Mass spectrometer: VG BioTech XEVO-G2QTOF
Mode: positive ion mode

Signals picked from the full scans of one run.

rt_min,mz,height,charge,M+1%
7.14,148.059,1.9e2,-,-
7.14,224.169,2.8e2,-,-
7.14,111.520,2.2e2,-,-
7.14,190.957,1.8e2,-,-
7.14,251.201,1.2e2,-,-
7.14,130.966,1.4e2,-,-
7.15,453.260,2.6e2,-,-
7.15,167.140,2.0e2,-,-
7.15,156.989,1.7e2,-,-
7.15,171.150,1.3e2,-,-
7.15,147.929,1.3e2,-,-
7.16,112.516,1.3e2,-,-
7.16,130.009,1.3e2,-,-
7.16,454.272,2.3e2,-,-
7.17,301.176,3.2e2,-,-
7.17,471.270,2.9e2,1,26
7.17,171.099,3.3e2,-,-
7.17,139.987,2.9e2,-,-
7.17,128.951,2.0e2,-,-
7.17,435.254,1.5e2,-,-
7.17,195.992,1.1e2,-,-
7.18,163.038,2.0e2,-,-
7.18,149.931,1.6e2,-,-
7.18,301.182,3.0e2,-,-
7.18,527.234,1.7e2,-,-
7.18,253.216,1.6e2,-,-
7.18,283.166,3.8e2,-,-
7.19,186.979,1.3e2,-,-
7.19,199.172,1.3e2,-,-
7.19,165.982,1.2e2,-,-
7.19,154.989,1.1e2,-,-
7.19,506.313,1.8e2,-,-
7.19,91.507,1.2e2,-,-
7.20,185.151,2.3e2,-,-
7.20,142.123,1.1e2,-,-
7.20,90.503,3.1e2,-,-
7.21,283.172,1.6e2,-,-
7.21,182.964,1.3e2,-,-
7.22,624.335,1.8e2,-,-
7.22,102.033,1.2e2,-,-
7.22,509.209,1.4e2,-,-
7.22,452.301,1.4e2,-,-
7.23,415.232,2.8e2,-,-
7.23,452.246,2.2e2,-,-
7.23,223.994,1.2e2,-,-
7.23,167.145,1.1e2,-,-
7.24,415.226,3.0e2,1,26
7.24,90.506,3.5e2,-,-
7.24,224.166,3.3e2,-,-
7.24,169.978,2.8e2,-,-
7.24,182.960,1.3e2,-,-
7.24,171.136,1.2e2,-,-
7.25,186.954,1.6e2,-,-
7.25,112.521,1.2e2,-,-
7.25,110.019,2.8e2,-,-
7.25,199.168,2.3e2,-,-
7.25,437.274,1.8e2,-,-
7.26,186.982,1.5e2,-,-
7.26,515.313,1.4e2,-,-
7.26,182.985,1.2e2,-,-
7.26,253.215,2.4e2,-,-
7.29,204.139,2.4e2,-,-
7.29,171.139,1.4e2,-,-
7.29,153.132,1.2e2,-,-
7.30,130.049,1.6e2,-,-
7.30,149.932,1.6e2,-,-
7.30,223.989,1.3e2,-,-
7.30,141.982,1.2e2,-,-
7.31,156.991,1.2e2,-,-
7.31,163.039,1.4e2,-,-
7.32,199.165,1.8e2,-,-
7.32,190.960,1.8e2,-,-
7.32,169.084,1.6e2,-,-
7.32,624.307,1.1e2,-,-
7.33,102.034,1.4e2,-,-
7.33,112.517,1.2e2,-,-
7.33,154.990,1.1e2,-,-
7.34,148.060,1.4e2,-,-
7.35,153.130,1.5e2,-,-
7.35,90.510,1.7e2,-,-
7.35,147.929,1.5e2,-,-
7.35,110.024,1.1e2,-,-
7.36,253.220,1.4e2,-,-
7.36,223.990,1.2e2,-,-
7.36,156.987,1.1e2,-,-
7.36,197.154,1.1e2,-,-
7.37,293.210,1.3e2,-,-
7.37,112.521,1.3e2,-,-
7.37,267.175,2.6e2,-,-
7.37,186.979,1.2e2,-,-
7.37,199.167,1.8e2,-,-
7.37,190.958,1.4e2,-,-
7.38,128.952,1.7e2,-,-
7.38,182.962,1.5e2,-,-
7.38,158.004,1.5e2,-,-
7.38,153.126,1.4e2,-,-
7.38,224.166,3.3e2,-,-
7.38,110.020,2.8e2,-,-
7.38,251.200,2.0e2,-,-
7.38,284.615,1.5e2,-,-
7.38,471.280,1.4e2,-,-
7.38,454.269,1.3e2,-,-
7.39,311.205,2.7e2,-,-
7.39,453.268,2.4e2,-,-
7.39,169.978,2.1e2,-,-
7.39,131.533,1.3e2,-,-
7.40,158.958,3.2e2,-,-
7.40,311.190,1.5e2,-,-
7.40,130.963,1.7e2,-,-
7.40,195.997,1.7e2,-,-
7.40,295.222,1.2e2,-,-
7.40,199.168,1.2e2,-,-
7.41,184.979,1.9e2,-,-
7.41,163.040,1.8e2,-,-
7.41,149.928,1.1e2,-,-
7.42,139.988,2.6e2,-,-
7.42,91.503,1.3e2,-,-
7.43,148.060,1.5e2,-,-
7.46,186.955,1.4e2,-,-
7.46,112.518,2.1e2,-,-
7.46,188.955,1.9e2,-,-
7.47,113.019,2.3e2,-,-
7.47,130.050,1.6e2,-,-
7.47,251.202,1.6e2,-,-
7.47,184.984,3.1e2,-,-
7.47,150.027,1.5e2,-,-
7.47,142.122,1.1e2,-,-
7.48,90.505,2.8e2,-,-
7.48,139.985,1.9e2,-,-
7.48,178.055,1.6e2,-,-
7.49,153.126,2.3e2,-,-
7.49,110.021,2.8e2,-,-
7.49,253.214,1.4e2,-,-
7.49,251.195,1.4e2,-,-
7.49,102.034,1.1e2,-,-
7.49,147.930,1.4e2,-,-
7.50,111.521,3.5e2,-,-
7.50,91.504,1.8e2,-,-
7.50,169.088,1.2e2,-,-
7.50,131.532,1.4e2,-,-
7.50,225.184,1.2e2,-,-
7.50,130.964,1.1e2,-,-
7.51,199.171,1.8e2,-,-
7.51,186.982,1.6e2,-,-
7.51,147.933,1.3e2,-,-
7.52,269.214,1.3e2,-,-
7.53,251.200,1.8e2,-,-
7.53,581.324,1.7e2,-,-
7.53,163.038,1.7e2,-,-
7.53,581.336,1.6e2,-,-
7.53,195.995,1.6e2,-,-
7.53,113.016,1.4e2,-,-
7.53,157.998,1.4e2,-,-
7.53,279.231,1.3e2,-,-
7.53,142.125,1.2e2,-,-
7.54,167.141,1.7e2,-,-
7.54,497.270,3.5e2,-,-
7.54,139.992,1.7e2,-,-
7.55,224.168,2.7e2,-,-
7.55,90.507,2.9e2,-,-
7.55,224.162,2.3e2,-,-
7.55,295.230,1.5e2,-,-
7.56,169.981,1.7e2,-,-
7.56,156.990,1.7e2,-,-
7.56,580.328,3.4e2,-,-
7.57,498.269,1.8e2,-,-
7.57,131.533,1.5e2,-,-
7.57,169.975,1.8e2,-,-
7.57,112.519,1.6e2,-,-
7.57,148.058,1.2e2,-,-
7.57,674.369,2.1e2,-,-
7.57,580.308,1.9e2,-,-
7.57,188.958,1.8e2,-,-
7.57,130.968,1.4e2,-,-
7.57,253.212,1.3e2,-,-
7.58,184.986,3.5e2,-,-
7.58,674.386,1.7e2,-,-
7.58,141.982,1.4e2,-,-
7.59,171.149,1.6e2,-,-
7.59,148.061,1.3e2,-,-
7.59,140.994,1.5e2,-,-
7.60,580.316,2.6e2,-,-
7.60,186.976,1.1e2,-,-
7.60,497.277,1.8e2,-,-
7.60,199.168,1.1e2,-,-
7.61,186.956,1.7e2,-,-
7.61,91.508,1.3e2,-,-
7.63,182.985,2.0e2,-,-
7.63,190.957,1.7e2,-,-
7.63,213.182,1.5e2,-,-
7.63,223.986,1.4e2,-,-
7.63,163.041,1.3e2,-,-
7.64,269.206,1.7e2,-,-
7.64,149.928,1.3e2,-,-
7.64,188.955,1.4e2,-,-
7.64,94.045,1.1e2,-,-
7.65,224.166,3.5e2,-,-
7.65,295.226,2.0e2,-,-
7.65,251.201,1.9e2,-,-
7.65,435.256,1.8e2,-,-
7.65,156.989,1.6e2,-,-
7.65,131.534,1.4e2,-,-
7.65,179.106,1.4e2,-,-
7.65,91.506,1.2e2,-,-
7.66,182.961,2.1e2,-,-
7.66,112.519,1.7e2,-,-
7.66,110.020,2.7e2,-,-
7.66,139.992,1.4e2,-,-
7.67,251.197,1.8e2,-,-
7.67,90.506,2.6e2,-,-
7.67,213.185,1.8e2,-,-
7.68,113.018,1.5e2,-,-
7.68,102.033,1.2e2,-,-
7.69,110.017,1.5e2,-,-
7.69,223.995,1.3e2,-,-
7.69,130.966,1.2e2,-,-
7.69,281.249,1.6e2,-,-
7.69,147.931,1.4e2,-,-
7.69,269.211,1.9e2,-,-
7.69,141.983,1.7e2,-,-
7.70,186.982,1.7e2,-,-
7.71,112.516,2.6e2,-,-
7.71,188.958,2.0e2,-,-
7.71,185.154,1.4e2,-,-
7.71,165.981,1.3e2,-,-
7.71,112.519,2.6e2,-,-
7.72,113.015,1.7e2,-,-
7.72,295.227,1.4e2,-,-
7.72,190.954,1.1e2,-,-
7.72,156.987,1.3e2,-,-
7.73,139.987,3.2e2,-,-
7.73,223.987,1.5e2,-,-
7.73,163.036,1.9e2,-,-
7.73,90.509,1.7e2,-,-
7.74,269.210,1.8e2,-,-
7.75,197.152,1.2e2,-,-
7.75,131.537,1.2e2,-,-
7.76,94.045,1.1e2,-,-
7.77,169.976,2.1e2,-,-
7.77,156.992,2.0e2,-,-
7.77,251.195,1.5e2,-,-
7.77,154.988,1.4e2,-,-
7.77,451.251,2.6e2,-,-
7.77,111.521,3.0e2,-,-
7.77,182.962,1.2e2,-,-
7.77,433.233,1.2e2,-,-
7.78,169.979,1.3e2,-,-
7.78,165.984,1.3e2,-,-
7.78,128.950,1.2e2,-,-
7.78,89.506,1.1e2,-,-
7.78,163.147,1.1e2,-,-
7.80,213.182,1.1e2,-,-
7.81,131.533,1.7e2,-,-
7.81,142.122,1.4e2,-,-
7.81,171.150,1.2e2,-,-
7.81,149.986,1.3e2,-,-
7.82,110.020,2.2e2,-,-
7.82,186.958,2.0e2,-,-
7.82,269.202,1.2e2,-,-
7.82,199.172,1.2e2,-,-
7.83,163.038,2.0e2,-,-
7.83,147.930,1.4e2,-,-
7.83,149.931,1.2e2,-,-
7.83,281.247,2.0e2,-,-
7.83,163.149,1.5e2,-,-
7.84,269.213,2.5e2,-,-
7.85,295.235,1.1e2,-,-
7.85,190.956,1.5e2,-,-
7.85,279.236,1.5e2,-,-
7.85,153.126,1.5e2,-,-
7.86,224.166,3.8e2,-,-
7.86,199.168,1.5e2,-,-
7.87,158.959,3.7e2,-,-
7.87,223.990,1.5e2,-,-
7.87,153.129,1.4e2,-,-
7.87,213.181,1.2e2,-,-
7.88,113.016,1.6e2,-,-
7.88,169.974,1.4e2,-,-
7.89,158.962,3.5e2,-,-
7.89,224.162,3.2e2,-,-
7.90,181.159,1.4e2,-,-
7.90,113.019,1.7e2,-,-
7.90,188.953,1.4e2,-,-
7.90,185.149,1.2e2,-,-
7.91,139.987,3.2e2,-,-
7.91,182.983,1.4e2,-,-
7.91,253.219,1.3e2,-,-
7.91,199.165,1.3e2,-,-
7.91,94.046,1.2e2,-,-
7.92,269.207,2.1e2,-,-
7.92,188.959,1.5e2,-,-
7.92,112.520,1.3e2,-,-
7.92,186.984,1.2e2,-,-
7.93,141.981,1.5e2,-,-
7.93,227.201,1.4e2,-,-
7.93,251.141,1.1e2,-,-
7.93,195.995,1.3e2,-,-
7.94,276.603,1.5e2,-,-
7.94,510.241,1.5e2,-,-
7.94,307.160,1.4e2,-,-
7.94,502.321,1.1e2,-,-
7.94,435.251,1.4e2,-,-
7.95,158.964,3.2e2,-,-
7.95,268.179,2.8e2,-,-
7.95,296.122,2.3e2,-,-
7.95,113.016,1.6e2,-,-
7.95,417.246,1.3e2,-,-
7.95,130.967,1.3e2,-,-
7.95,199.166,1.2e2,-,-
7.97,110.020,3.5e2,-,-
7.97,125.096,2.1e2,-,-
7.97,123.081,1.8e2,-,-
7.97,190.958,1.7e2,-,-
7.97,618.339,1.1e2,-,-
7.98,281.247,2.9e2,-,-
7.98,275.603,1.6e2,-,-
7.98,186.953,1.3e2,-,-
7.98,130.051,1.1e2,-,-
7.99,112.517,2.2e2,-,-
7.99,223.992,1.6e2,-,-
7.99,293.212,1.1e2,-,-
8.00,182.967,1.4e2,-,-
8.00,141.984,1.2e2,-,-
8.01,213.187,1.6e2,-,-
8.01,147.930,1.4e2,-,-
8.01,167.994,1.1e2,-,-
8.01,182.962,1.1e2,-,-
8.01,224.161,3.2e2,-,-
8.02,156.987,1.4e2,-,-
8.02,89.506,1.1e2,-,-
8.03,148.060,1.5e2,-,-
8.03,110.017,1.4e2,-,-
8.03,142.121,1.4e2,-,-
8.03,169.975,1.6e2,-,-
8.03,131.533,1.4e2,-,-
8.03,153.127,1.3e2,-,-
8.04,190.957,1.6e2,-,-
8.04,186.957,1.4e2,-,-
8.04,186.983,1.2e2,-,-
8.04,158.003,1.2e2,-,-
8.04,223.987,1.3e2,-,-
8.04,128.950,1.2e2,-,-
8.04,185.153,1.1e2,-,-
8.05,113.017,2.9e2,-,-
8.05,156.991,1.4e2,-,-
8.05,249.185,1.3e2,-,-
8.05,188.960,1.3e2,-,-
8.05,158.961,3.6e2,-,-
8.05,139.987,3.3e2,-,-
8.05,223.992,1.2e2,-,-
8.06,269.211,1.7e2,-,-
8.06,224.162,3.2e2,-,-
8.06,281.247,3.2e2,-,-
8.06,112.518,2.4e2,-,-
8.06,186.980,2.5e2,-,-
8.06,195.995,1.5e2,-,-
8.07,227.196,1.3e2,-,-
8.07,160.095,1.3e2,-,-
8.08,90.505,3.3e2,-,-
8.08,111.524,1.2e2,-,-
8.08,293.208,1.1e2,-,-
8.08,112.521,2.0e2,-,-
8.08,251.200,1.4e2,-,-
8.08,188.954,1.2e2,-,-
8.09,224.168,3.4e2,-,-
8.09,140.996,1.6e2,-,-
8.10,130.049,1.6e2,-,-
8.10,129.126,1.6e2,-,-
8.10,147.931,1.6e2,-,-
8.10,149.927,1.2e2,-,-
8.10,156.989,2.5e2,-,-
8.11,111.520,3.7e2,-,-
8.11,91.504,2.1e2,-,-
8.11,199.170,1.2e2,-,-
8.12,112.517,2.0e2,-,-
8.12,153.125,1.4e2,-,-
8.12,195.994,1.2e2,-,-
8.12,154.990,1.5e2,-,-
8.12,131.531,1.4e2,-,-
8.15,190.957,2.3e2,-,-
8.15,153.130,1.5e2,-,-
8.15,295.226,1.4e2,-,-
8.15,281.244,2.7e2,-,-
8.15,223.991,1.8e2,-,-
8.15,269.213,1.4e2,-,-
8.15,251.205,1.2e2,-,-
8.16,437.258,1.2e2,-,-
8.16,182.959,1.1e2,-,-
8.16,435.257,1.7e2,-,-
8.17,102.032,1.2e2,-,-
8.17,149.929,1.2e2,-,-
8.17,437.273,1.3e2,-,-
8.17,213.179,1.1e2,-,-
8.18,283.166,1.3e2,-,-
8.18,188.955,1.5e2,-,-
8.18,325.244,2.5e2,-,-
8.19,514.326,1.3e2,-,-
8.20,109.102,1.4e2,-,-
8.20,223.991,1.4e2,-,-
8.20,325.238,2.7e2,-,-
